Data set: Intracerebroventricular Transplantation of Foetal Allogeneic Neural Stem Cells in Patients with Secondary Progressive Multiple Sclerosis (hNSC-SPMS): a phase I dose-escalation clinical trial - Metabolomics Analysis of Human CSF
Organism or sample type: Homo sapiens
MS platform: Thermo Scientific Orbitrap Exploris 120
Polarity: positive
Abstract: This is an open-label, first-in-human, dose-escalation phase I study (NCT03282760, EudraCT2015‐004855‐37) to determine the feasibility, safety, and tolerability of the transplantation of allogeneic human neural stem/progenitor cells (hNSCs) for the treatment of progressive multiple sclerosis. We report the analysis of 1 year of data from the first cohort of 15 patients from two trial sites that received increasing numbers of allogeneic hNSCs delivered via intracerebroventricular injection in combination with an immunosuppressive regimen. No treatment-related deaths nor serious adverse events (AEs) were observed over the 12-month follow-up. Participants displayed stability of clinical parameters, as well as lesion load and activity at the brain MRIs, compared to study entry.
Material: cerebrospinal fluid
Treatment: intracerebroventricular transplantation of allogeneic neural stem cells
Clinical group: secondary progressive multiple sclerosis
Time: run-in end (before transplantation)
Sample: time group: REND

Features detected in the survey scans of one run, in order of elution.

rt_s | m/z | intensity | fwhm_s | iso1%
245 | 411.0938 | 5.6e4 | 2 | -
246 | 294.8629 | 8.6e4 | 8 | -
246 | 110.0310 | 8.1e4 | 2 | -
246 | 101.0112 | 6.9e4 | 2 | -
246 | 74.0601 | 6.4e4 | 8 | -
246 | 108.0231 | 6.2e4 | 3 | -
246 | 200.9906 | 5.7e4 | 4 | -
246 | 128.9509 | 1.8e5 | 16 | -
246 | 155.9871 | 1.1e5 | 4 | -
246 | 100.0395 | 5.9e4 | 8 | -
246 | 187.9595 | 7.5e4 | 7 | -
246 | 259.5286 | 6.7e4 | 2 | -
246 | 159.1128 | 6.7e4 | 6 | -
246 | 269.2476 | 5.3e4 | 5 | -
247 | 112.5194 | 1.8e5 | 2 | -
247 | 159.9648 | 1.7e5 | 15 | -
247 | 282.9104 | 1.1e5 | 12 | -
247 | 78.5003 | 1.0e5 | 2 | -
247 | 197.9925 | 8.6e4 | 13 | -
247 | 69.9937 | 5.1e4 | 2 | -
247 | 173.9886 | 1.2e5 | 10 | -
247 | 172.9958 | 7.1e4 | 2 | -
247 | 132.9777 | 6.9e4 | 11 | -
247 | 132.0353 | 5.8e4 | 2 | -
247 | 118.0864 | 8.9e5 | 1 | -
247 | 203.0855 | 1.8e5 | 16 | -
247 | 91.0276 | 8.2e4 | 6 | -
247 | 181.9956 | 7.5e4 | 4 | -
247 | 109.5156 | 7.0e4 | 2 | -
247 | 73.0465 | 6.0e4 | 3 | -
247 | 156.9906 | 3.6e5 | 4 | -
247 | 227.9828 | 1.7e5 | 16 | -
247 | 191.0012 | 5.7e4 | 4 | -
247 | 165.9942 | 5.6e4 | 6 | -
247 | 187.0965 | 5.6e4 | 3 | -
247 | 169.0059 | 5.2e4 | 3 | -
248 | 304.8916 | 2.6e5 | 23 | -
248 | 98.0161 | 1.4e5 | 1 | -
248 | 111.0234 | 1.3e5 | 4 | -
248 | 110.5122 | 5.9e4 | 5 | -
248 | 111.9846 | 5.6e4 | 8 | -
248 | 234.9566 | 1.5e5 | 30 | -
248 | 108.5177 | 1.0e5 | 5 | -
248 | 343.2481 | 5.6e4 | 11 | -
248 | 181.9954 | 7.3e4 | 2 | -
248 | 535.1706 | 6.4e4 | 11 | -
248 | 90.5102 | 5.2e4 | 5 | -
248 | 176.9719 | 7.7e5 | 25 | -
248 | 112.5196 | 1.8e5 | 3 | -
248 | 299.9127 | 1.6e5 | 16 | -
248 | 159.9619 | 1.1e5 | 15 | -
248 | 200.9907 | 6.4e4 | 6 | -
248 | 132.9749 | 6.3e4 | 18 | -
249 | 411.0938 | 6.0e4 | 3 | -
249 | 161.9696 | 5.4e4 | 3 | -
249 | 156.9660 | 2.7e5 | 20 | -
249 | 276.8967 | 2.7e5 | 25 | -
249 | 214.0036 | 6.7e4 | 8 | -
249 | 101.0114 | 5.8e4 | 4 | -
249 | 155.9871 | 5.7e4 | 4 | -
249 | 117.0548 | 5.3e4 | 2 | -
249 | 119.0294 | 2.1e5 | 4 | -
249 | 742.1971 | 5.8e4 | 4 | -
250 | 148.9770 | 4.9e5 | 30 | -
250 | 217.9985 | 7.6e4 | 9 | -
250 | 217.0032 | 6.0e4 | 18 | -
250 | 258.8862 | 5.7e4 | 2 | -
250 | 78.4998 | 5.4e4 | 2 | -
250 | 90.5071 | 5.9e5 | 1 | -
250 | 356.0696 | 9.6e4 | 5 | -
250 | 115.0173 | 7.3e4 | 6 | -
250 | 539.1473 | 8.0e4 | 4 | -
250 | 101.1075 | 5.6e4 | 7 | -
250 | 303.8838 | 5.2e4 | 10 | -
250 | 147.9705 | 2.4e5 | 12 | -
250 | 112.5196 | 1.9e5 | 4 | -
250 | 184.9609 | 8.2e4 | 13 | -
250 | 657.2274 | 5.6e4 | 4 | -
251 | 78.5002 | 6.3e4 | 2 | -
251 | 90.5070 | 6.0e5 | 2 | -
251 | 142.0863 | 5.7e4 | 7 | -
251 | 130.9665 | 6.0e5 | 26 | -
251 | 78.9991 | 7.5e4 | 10 | -
251 | 259.5285 | 6.3e4 | 2 | -
251 | 140.0707 | 5.4e4 | 2 | -
251 | 91.0087 | 7.0e4 | 3 | -
252 | 105.9538 | 5.5e4 | 4 | -
252 | 181.9955 | 5.4e4 | 1 | -
252 | 118.0864 | 8.9e5 | 10 | -
252 | 162.9981 | 9.4e4 | 14 | -
252 | 182.9618 | 5.2e4 | 4 | -
252 | 78.5003 | 5.2e4 | 3 | -
253 | 156.9906 | 3.1e5 | 3 | -
253 | 119.0295 | 1.9e5 | 9 | -
253 | 186.9926 | 9.0e4 | 15 | -
253 | 169.9976 | 8.7e4 | 16 | -
253 | 204.9668 | 1.3e5 | 20 | -
253 | 101.0115 | 6.4e4 | 2 | -
253 | 467.1245 | 5.7e4 | 2 | -
253 | 187.9588 | 6.1e4 | 2 | -
253 | 357.0670 | 5.7e4 | 9 | -
253 | 584.2052 | 5.4e4 | 4 | -
253 | 90.5096 | 5.1e4 | 5 | -
253 | 125.5296 | 6.1e4 | 5 | -
253 | 155.9872 | 5.3e4 | 3 | -
253 | 171.9848 | 5.3e4 | 5 | -
254 | 107.0199 | 2.6e5 | 2 | -
254 | 114.0172 | 1.1e5 | 3 | -
254 | 111.5302 | 6.7e4 | 19 | -
254 | 741.1959 | 6.0e4 | 19 | -
254 | 160.9721 | 5.5e4 | 6 | -
254 | 181.9956 | 6.9e4 | 2 | -
255 | 112.5197 | 1.4e5 | 2 | -
255 | 156.9906 | 2.5e5 | 5 | -
255 | 181.9957 | 7.9e4 | 2 | -
255 | 98.0162 | 1.3e5 | 5 | -
255 | 114.0171 | 8.2e4 | 7 | -
255 | 236.9387 | 5.3e4 | 13 | -
256 | 101.0112 | 5.3e4 | 8 | -
256 | 113.5175 | 6.5e4 | 6 | -
256 | 300.9206 | 5.7e4 | 5 | -
256 | 196.9936 | 5.2e4 | 3 | -
257 | 68.9935 | 7.3e5 | 2 | -
257 | 107.0199 | 1.9e5 | 4 | -
257 | 112.5197 | 1.1e5 | 4 | -
257 | 171.1016 | 5.8e4 | 3 | -
257 | 201.1121 | 5.5e4 | 6 | -
257 | 172.9961 | 5.4e4 | 4 | -
257 | 145.0496 | 4.7e5 | 19 | -
257 | 91.0088 | 5.8e4 | 3 | -
257 | 157.1223 | 5.2e4 | 8 | -
258 | 113.5280 | 7.6e4 | 18 | -
258 | 78.5005 | 5.1e4 | 5 | -
258 | 100.1123 | 5.1e4 | 5 | -
259 | 98.0162 | 1.2e5 | 4 | -
259 | 90.5071 | 4.5e5 | 5 | -
259 | 333.5475 | 6.4e4 | 20 | -
259 | 68.9935 | 7.7e5 | 9 | -
259 | 98.0139 | 2.0e5 | 2 | -
259 | 169.9603 | 5.4e4 | 8 | -
260 | 107.0198 | 1.7e5 | 2 | -
260 | 101.0118 | 6.5e4 | 4 | -
260 | 170.0812 | 5.3e4 | 6 | -
261 | 115.9642 | 2.5e5 | 2 | -
261 | 107.0199 | 2.2e5 | 10 | -
261 | 113.0295 | 7.6e4 | 3 | -
261 | 584.2050 | 6.7e4 | 6 | -
261 | 181.9958 | 5.2e4 | 5 | -
262 | 94.5025 | 7.1e4 | 3 | -
262 | 91.0277 | 6.2e4 | 11 | -
262 | 113.5176 | 5.2e4 | 6 | -
263 | 119.0293 | 9.9e4 | 2 | -
263 | 373.0809 | 5.4e4 | 3 | -
263 | 111.0235 | 6.9e4 | 6 | -
264 | 98.0162 | 1.0e5 | 2 | -
264 | 206.9380 | 6.0e4 | 12 | -
264 | 119.0295 | 1.6e5 | 4 | -
264 | 115.9642 | 2.7e5 | 3 | -
264 | 109.5155 | 5.2e4 | 3 | -
265 | 98.0160 | 8.1e4 | 2 | -
265 | 746.1552 | 5.1e4 | 44 | -
265 | 90.5071 | 3.6e5 | 1 | -
265 | 115.9642 | 2.4e5 | 2 | -
266 | 181.9959 | 6.0e4 | 10 | -
266 | 239.2006 | 5.7e4 | 39 | -
266 | 243.1591 | 5.6e4 | 15 | -
266 | 95.0857 | 5.3e4 | 33 | -
267 | 90.5070 | 4.5e5 | 4 | -
267 | 113.0295 | 6.3e4 | 3 | -
268 | 101.0112 | 5.3e4 | 9 | -
268 | 115.9642 | 2.2e5 | 10 | -
269 | 113.0295 | 6.6e4 | 2 | -
270 | 68.9935 | 6.2e5 | 33 | -
271 | 98.0142 | 1.6e5 | 2 | -
271 | 119.0295 | 1.3e5 | 4 | -
271 | 101.0118 | 5.7e4 | 7 | -
271 | 113.0295 | 7.5e4 | 3 | -
272 | 105.0164 | 6.7e4 | 9 | -
275 | 98.0159 | 8.9e4 | 3 | -
275 | 113.0294 | 6.6e4 | 2 | -
275 | 98.0162 | 9.1e4 | 4 | -
275 | 102.5093 | 5.3e4 | 8 | -
276 | 107.0199 | 1.9e5 | 5 | -
276 | 78.9990 | 5.3e4 | 6 | -
276 | 119.0292 | 1.0e5 | 2 | -
276 | 373.1047 | 9.3e4 | 41 | -
277 | 90.5071 | 3.5e5 | 6 | -
277 | 78.5001 | 5.7e4 | 7 | -
277 | 88.0232 | 5.4e4 | 5 | -
277 | 104.0708 | 5.3e4 | 33 | -
278 | 87.5049 | 5.5e4 | 5 | -
278 | 119.0295 | 1.1e5 | 2 | -
279 | 115.9642 | 1.6e5 | 22 | -
279 | 101.0114 | 5.5e4 | 8 | -
279 | 112.5196 | 5.5e4 | 4 | -
279 | 119.5174 | 5.1e4 | 11 | -
280 | 119.0294 | 9.5e4 | 2 | -
280 | 98.0159 | 8.3e4 | 2 | -
280 | 112.5194 | 6.2e4 | 3 | -
281 | 113.0295 | 6.5e4 | 9 | -
282 | 98.0157 | 9.1e4 | 2 | -
282 | 119.0294 | 1.1e5 | 2 | -
283 | 90.5070 | 3.4e5 | 2 | -
284 | 125.5356 | 5.4e4 | 6 | -
284 | 183.1379 | 5.9e4 | 3 | -
284 | 98.0162 | 9.3e4 | 3 | -
285 | 119.0295 | 1.0e5 | 3 | -
285 | 87.5053 | 6.5e4 | 4 | -
286 | 98.0160 | 7.6e4 | 4 | -
287 | 101.0600 | 6.3e4 | 3 | -
288 | 87.5051 | 5.1e4 | 7 | -
288 | 90.5071 | 3.2e5 | 5 | -
288 | 119.0295 | 1.1e5 | 4 | -
290 | 119.0295 | 1.1e5 | 4 | -
290 | 113.0295 | 6.5e4 | 13 | -
291 | 101.0600 | 8.0e4 | 3 | -
291 | 296.5379 | 5.7e4 | 6 | -
292 | 88.0232 | 5.4e4 | 8 | -
294 | 171.1016 | 5.4e4 | 22 | -
295 | 90.5070 | 3.0e5 | 1 | -
295 | 98.0162 | 9.4e4 | 4 | -
298 | 90.5071 | 2.9e5 | 4 | -
298 | 98.0161 | 5.9e4 | 1 | -
